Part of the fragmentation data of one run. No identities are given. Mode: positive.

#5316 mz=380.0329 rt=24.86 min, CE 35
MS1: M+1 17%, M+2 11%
mass: 311.940
Relative intensity: 100

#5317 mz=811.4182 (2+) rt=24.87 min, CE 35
mass: 666.386,680.262,680.953,723.067,728.098,736.965,788.498,793.533,801.953,995.389,1065.400,1066.433,1164.527,1165.486,1166.466,1222.591
Relative intensity: 14,36,11,11,6,100,19,8,4,3,4,6,7,16,5,8

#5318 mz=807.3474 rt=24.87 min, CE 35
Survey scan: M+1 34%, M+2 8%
mass: 613.148,645.236,652.228,684.170,757.184,775.177
Relative intensity: 31,15,5,5,4,100

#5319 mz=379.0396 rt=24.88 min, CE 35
mass: 310.042,310.974
Relative intensity: 40,100

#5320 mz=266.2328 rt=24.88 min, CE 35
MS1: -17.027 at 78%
mass: 165.992,167.147,174.098,195.045,202.027,221.954,223.016,237.976,238.943,248.182,249.140,257.776
Relative intensity: 9,5,7,4,49,9,3,100,4,10,33,9

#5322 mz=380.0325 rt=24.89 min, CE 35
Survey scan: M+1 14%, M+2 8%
mass: 311.929
Relative intensity: 100

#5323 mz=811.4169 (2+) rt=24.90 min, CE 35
mass: 666.196,667.127,680.216,680.904,722.884,723.558,728.156,736.948,737.981,788.462,793.614,802.089,995.448,1066.433,1164.485,1165.443,1166.483,1221.585,1222.560,1223.483
Relative intensity: 10,3,33,14,12,3,7,100,4,19,9,3,3,7,6,15,5,4,6,3

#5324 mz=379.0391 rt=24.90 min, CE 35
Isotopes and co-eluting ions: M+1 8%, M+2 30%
mass: 310.005,310.996
Relative intensity: 29,100

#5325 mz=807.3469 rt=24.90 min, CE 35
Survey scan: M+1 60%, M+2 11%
mass: 613.179,645.193,652.208,684.169,757.219,775.234,789.155
Relative intensity: 29,15,5,5,7,100,4

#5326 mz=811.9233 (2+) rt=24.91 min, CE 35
mass: 666.095,666.958,680.150,680.948,723.325,724.026,728.548,737.153,737.969,788.840,789.490,793.821,794.542,1066.510,1067.495,1164.583,1165.451,1166.499,1222.651,1223.553
Relative intensity: 5,10,20,36,12,4,4,100,23,18,8,4,7,5,6,5,9,13,5,5

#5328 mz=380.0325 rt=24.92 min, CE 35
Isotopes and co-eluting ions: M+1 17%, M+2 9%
mass: 311.960
Relative intensity: 100

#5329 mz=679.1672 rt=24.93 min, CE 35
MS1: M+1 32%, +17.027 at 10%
mass: 283.101,291.175,309.293,319.133,325.196,329.220,337.184,389.427,457.042,476.463,481.377,498.498,499.152,505.056,516.775,522.258,547.079,569.150,580.636,597.637,598.260,603.529,619.035,629.222,645.961,647.254,660.354,660.979
Relative intensity: 12,4,4,88,10,6,19,7,5,4,8,11,100,5,14,3,4,8,7,8,5,3,16,6,5,46,14,89

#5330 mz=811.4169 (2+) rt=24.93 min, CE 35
mass: 308.178,666.243,666.936,680.205,680.855,722.940,728.025,736.729,737.402,788.354,788.991,793.664,995.462,1065.490,1066.475,1164.418,1165.437,1166.435,1221.555,1222.551
Relative intensity: 4,14,5,48,14,21,6,100,39,15,9,10,3,7,8,8,19,7,4,9

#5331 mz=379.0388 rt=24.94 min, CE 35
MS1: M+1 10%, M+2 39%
mass: 309.931,310.912
Relative intensity: 29,100

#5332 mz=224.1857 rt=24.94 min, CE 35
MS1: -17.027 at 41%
mass: 182.939,207.107,208.163
Relative intensity: 7,100,6

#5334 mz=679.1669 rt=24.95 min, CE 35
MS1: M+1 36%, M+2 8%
mass: 283.061,297.117,301.043,319.148,325.192,337.058,378.958,453.260,499.084,515.487,516.824,619.140,643.153,647.031,660.926,661.624
Relative intensity: 15,3,5,84,9,38,6,9,100,4,10,12,5,12,57,4

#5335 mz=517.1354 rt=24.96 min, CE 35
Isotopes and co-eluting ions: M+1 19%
mass: 499.123
Relative intensity: 100

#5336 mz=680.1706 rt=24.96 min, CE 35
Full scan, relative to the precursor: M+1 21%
mass: 283.251,284.117,319.093,320.210,325.077,326.143,337.126,338.157,379.268,435.285,499.110,500.148,518.256,526.023,553.205,569.994,598.603,603.312,608.311,620.152,623.193,647.070,661.320,662.058,665.531
Relative intensity: 15,6,45,40,7,4,39,25,3,3,27,100,3,5,6,4,4,3,3,8,4,10,21,68,5

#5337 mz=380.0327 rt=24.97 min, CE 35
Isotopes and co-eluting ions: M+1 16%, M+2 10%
mass: 311.930
Relative intensity: 100

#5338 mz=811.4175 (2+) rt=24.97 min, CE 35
mass: 666.404,680.324,680.973,722.793,723.426,728.061,736.787,737.519,788.500,793.701,794.520,802.114,995.416,1065.611,1066.539,1164.572,1165.547,1166.554,1221.701,1222.549
Relative intensity: 17,49,14,11,3,7,100,39,19,11,4,5,4,5,7,8,21,4,3,8

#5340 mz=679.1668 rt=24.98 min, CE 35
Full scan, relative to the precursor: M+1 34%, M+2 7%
mass: 283.126,301.061,319.092,325.127,337.050,389.035,453.258,481.079,499.089,515.275,517.224,525.083,550.996,569.295,618.918,660.990
Relative intensity: 15,5,61,12,46,3,3,5,100,3,7,6,5,5,7,69

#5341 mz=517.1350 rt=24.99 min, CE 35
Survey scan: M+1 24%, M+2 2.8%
mass: 499.068
Relative intensity: 100

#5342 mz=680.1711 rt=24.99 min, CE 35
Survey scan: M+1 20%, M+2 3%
mass: 233.129,283.326,284.278,291.035,292.042,301.191,302.116,319.120,320.059,325.282,326.259,337.110,338.209,364.371,390.074,440.019,457.931,464.991,499.238,500.263,515.193,517.301,518.087,526.169,570.152,598.543,604.220,619.335,620.191,644.288,647.306,648.298,661.940
Relative intensity: 5,20,4,7,5,6,6,53,39,6,4,45,30,4,3,4,7,4,43,100,3,9,5,4,3,4,4,6,12,4,6,10,53

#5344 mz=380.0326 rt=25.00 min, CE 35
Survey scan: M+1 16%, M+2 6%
mass: 311.985
Relative intensity: 100

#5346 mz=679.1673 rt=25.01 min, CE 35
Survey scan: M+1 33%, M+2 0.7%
mass: 283.174,301.169,319.132,325.213,337.165,343.098,499.127,515.106,517.040,568.981,619.140,647.117,661.070
Relative intensity: 17,8,50,8,46,3,100,4,7,6,6,6,53

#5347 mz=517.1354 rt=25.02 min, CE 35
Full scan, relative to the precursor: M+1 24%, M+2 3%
mass: 499.115
Relative intensity: 100

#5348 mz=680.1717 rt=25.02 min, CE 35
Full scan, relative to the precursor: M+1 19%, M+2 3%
mass: 232.951,283.138,284.185,291.327,301.093,319.018,320.145,325.165,326.061,337.115,338.206,379.390,440.005,499.135,500.178,516.585,517.857,526.142,570.249,606.402,620.158,623.257,647.251,661.488,662.140,666.196
Relative intensity: 4,10,8,4,4,54,48,10,5,42,35,4,3,50,100,4,7,5,7,3,19,4,4,16,77,4

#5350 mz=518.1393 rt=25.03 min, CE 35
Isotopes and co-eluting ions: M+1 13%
mass: 163.174,338.244,500.025
Relative intensity: 4,3,100

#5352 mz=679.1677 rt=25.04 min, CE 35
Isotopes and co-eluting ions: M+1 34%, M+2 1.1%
mass: 283.000,291.103,301.168,319.108,325.205,337.086,378.952,389.150,439.069,480.892,499.061,517.053,569.289,619.085,660.456,661.122
Relative intensity: 14,3,5,64,12,38,3,3,5,3,100,8,4,7,4,49

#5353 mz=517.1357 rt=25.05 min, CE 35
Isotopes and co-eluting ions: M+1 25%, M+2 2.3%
mass: 499.111
Relative intensity: 100

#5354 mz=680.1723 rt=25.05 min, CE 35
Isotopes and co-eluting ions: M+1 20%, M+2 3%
mass: 283.050,284.121,319.107,320.217,325.190,325.951,337.152,338.147,453.983,499.177,500.160,517.253,517.982,570.151,620.104,620.721,647.275,661.243,662.169
Relative intensity: 8,7,64,36,9,6,50,22,4,52,100,7,6,10,10,5,4,9,47

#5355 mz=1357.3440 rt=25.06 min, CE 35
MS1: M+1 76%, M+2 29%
mass: 898.412
Relative intensity: 100

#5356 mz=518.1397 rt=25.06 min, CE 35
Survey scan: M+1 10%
mass: 164.049,325.113,337.372,459.457,499.579,500.297
Relative intensity: 5,4,4,4,21,100

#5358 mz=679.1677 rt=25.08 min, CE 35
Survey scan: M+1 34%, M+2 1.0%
mass: 283.124,301.129,319.136,325.006,337.130,379.169,389.010,499.107,516.983,569.049,619.124,647.216,660.988
Relative intensity: 8,9,79,8,39,4,4,100,6,3,17,4,56

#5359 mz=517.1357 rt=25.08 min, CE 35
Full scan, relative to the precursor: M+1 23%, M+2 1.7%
mass: 499.053
Relative intensity: 100

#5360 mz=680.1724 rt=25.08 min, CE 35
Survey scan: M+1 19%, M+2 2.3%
mass: 233.189,233.985,283.253,284.157,290.967,319.140,320.214,325.172,337.103,338.159,482.201,499.210,500.057,500.691,515.187,516.194,517.170,518.076,552.124,570.092,598.808,620.050,634.071,652.588,661.898,666.414
Relative intensity: 3,3,6,10,4,61,36,18,35,28,3,49,100,4,3,4,5,3,3,9,4,14,4,3,54,6

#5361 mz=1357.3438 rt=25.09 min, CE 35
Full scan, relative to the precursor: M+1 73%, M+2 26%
mass: 889.030,1195.374
Relative intensity: 85,100

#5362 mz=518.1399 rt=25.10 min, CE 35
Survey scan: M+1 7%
mass: 500.281
Relative intensity: 100

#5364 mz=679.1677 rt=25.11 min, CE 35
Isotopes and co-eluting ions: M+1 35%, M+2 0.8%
mass: 283.098,301.193,319.107,325.102,337.152,439.115,499.089,516.982,619.212,660.379,661.112
Relative intensity: 12,5,72,13,34,4,100,5,8,4,39

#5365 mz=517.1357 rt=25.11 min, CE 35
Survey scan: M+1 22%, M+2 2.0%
mass: 499.068
Relative intensity: 100

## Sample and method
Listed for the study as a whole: Solanum lycopersicum, Solanum peruvianum, Solanum pennellii, Solanum galapagense
Acquired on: LTQ-FT (Thermo Fisher Scientific)
Sample: cultivar: LA0716; organism: Solanum pennellii; tissue: fruit
Project: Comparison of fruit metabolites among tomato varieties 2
